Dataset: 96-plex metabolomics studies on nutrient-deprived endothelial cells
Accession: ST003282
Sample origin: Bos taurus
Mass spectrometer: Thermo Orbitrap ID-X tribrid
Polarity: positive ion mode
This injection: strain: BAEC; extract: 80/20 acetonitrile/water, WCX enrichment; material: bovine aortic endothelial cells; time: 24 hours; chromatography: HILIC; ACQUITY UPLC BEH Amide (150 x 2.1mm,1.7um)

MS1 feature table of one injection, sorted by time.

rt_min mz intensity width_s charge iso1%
19.62 253.211 3.0e5 2 - -
19.64 251.292 1.6e5 11 - -
19.65 251.257 4.6e5 6 1 13
19.65 250.288 2.7e5 5 - -
19.67 249.276 4.5e5 9 - -
19.67 244.320 1.3e5 18 - -
19.67 256.340 1.3e5 11 - -
19.69 249.279 3.5e5 10 - -
19.69 254.221 2.2e5 2 - -
19.69 256.323 2.1e5 7 - -
19.69 260.265 1.8e5 9 1 13
19.69 259.350 1.3e5 7 - -
19.71 244.323 6.5e5 18 - -
19.72 247.272 1.5e5 13 - -
19.72 253.292 3.5e5 14 - -
19.72 258.200 2.7e5 11 - -
19.72 250.288 2.7e5 5 - -
19.72 254.215 1.4e5 12 - -
19.74 254.248 1.8e5 20 - -
19.74 248.183 1.5e5 6 - -
19.74 261.283 1.3e5 7 - -
19.76 254.131 4.7e5 15 1 21
19.78 251.205 2.0e5 10 - -
19.78 248.240 1.5e5 13 - -
19.78 255.318 8.3e5 2 - -
19.78 260.354 3.8e5 14 - -
19.78 254.221 2.2e5 9 - -
19.78 256.241 1.3e5 3 - -
19.79 259.249 2.3e5 15 1 16
19.79 256.228 1.8e5 6 - -
19.81 258.227 2.1e5 7 - -
19.81 261.283 1.6e5 6 - -
19.81 253.272 1.2e5 6 - -
19.83 254.216 1.4e5 3 - -
19.83 255.318 5.6e5 2 - -
19.83 256.240 3.3e5 5 1 8
19.83 255.158 2.5e5 11 1 16
19.84 261.308 1.3e5 13 - -
19.86 248.183 1.8e5 8 - -
19.88 252.208 2.7e5 5 - -
19.88 261.187 1.4e5 5 - -
19.88 253.271 1.2e5 5 - -
19.90 254.215 1.8e5 9 - -
19.90 252.208 2.6e5 2 - -
19.91 261.346 1.7e5 4 - -
19.91 256.228 1.6e5 4 - -
19.91 254.215 1.5e5 2 - -
19.91 257.319 1.4e5 4 - -
19.93 254.248 1.7e5 6 1 22
19.95 252.300 8.0e5 3 - -
19.96 251.294 3.9e5 3 - -
19.96 252.262 2.2e5 3 1 30
19.96 252.208 2.1e5 6 - -
19.99 252.262 4.1e5 2 - -
19.99 252.293 1.2e5 6 - -
20.01 249.246 2.5e5 4 - -
20.01 250.287 1.6e5 4 - -
20.02 255.316 1.4e5 3 - -
20.03 250.249 2.2e5 5 1 20
20.03 253.265 1.1e5 4 - -
20.81 228.703 6.2e5 3 1 13
20.81 223.237 4.2e5 2 - -
20.81 228.694 3.4e5 3 2 36
20.81 222.350 2.5e5 2 - -
20.81 225.270 2.1e5 2 - -
20.81 229.719 1.5e5 3 2 30
20.82 229.700 2.7e5 6 - -
20.82 226.254 2.1e5 5 1 24
20.82 227.688 1.8e5 5 - -
20.82 223.257 1.5e5 3 - -
20.86 228.694 3.1e5 4 1 6
20.87 223.238 3.7e5 5 1 20
20.89 225.270 1.5e5 5 - -
20.89 222.231 1.3e5 5 - -
20.89 230.707 1.2e5 5 - -
20.90 229.273 1.6e5 9 - -
20.91 226.255 1.2e5 4 - -
20.92 224.145 1.4e5 9 1 14
20.93 223.237 3.3e5 7 1 17
20.94 226.279 2.1e5 4 - -
20.94 222.227 2.3e5 5 - -
20.94 228.259 1.3e5 4 1 21
20.95 224.234 1.2e5 6 - -
20.95 225.255 1.2e5 2 - -
20.97 221.215 2.7e5 8 - -
20.97 227.241 1.9e5 7 - -
20.97 227.253 1.6e5 6 - -
20.97 225.254 1.5e5 3 2 27
20.98 228.244 2.8e5 5 - -
20.98 230.274 1.8e5 7 - -
20.98 227.252 1.7e5 2 - -
20.98 223.237 1.4e5 5 2 45
20.99 224.267 1.8e5 4 - -
20.99 221.212 1.5e5 4 1 18
20.99 225.258 1.4e5 3 2 18
20.99 223.736 1.1e5 3 1 14
20.99 227.285 1.1e5 7 2 26
21.00 225.229 5.0e5 5 - -
21.00 222.219 3.0e5 4 - -
21.00 222.227 3.0e5 5 2 27
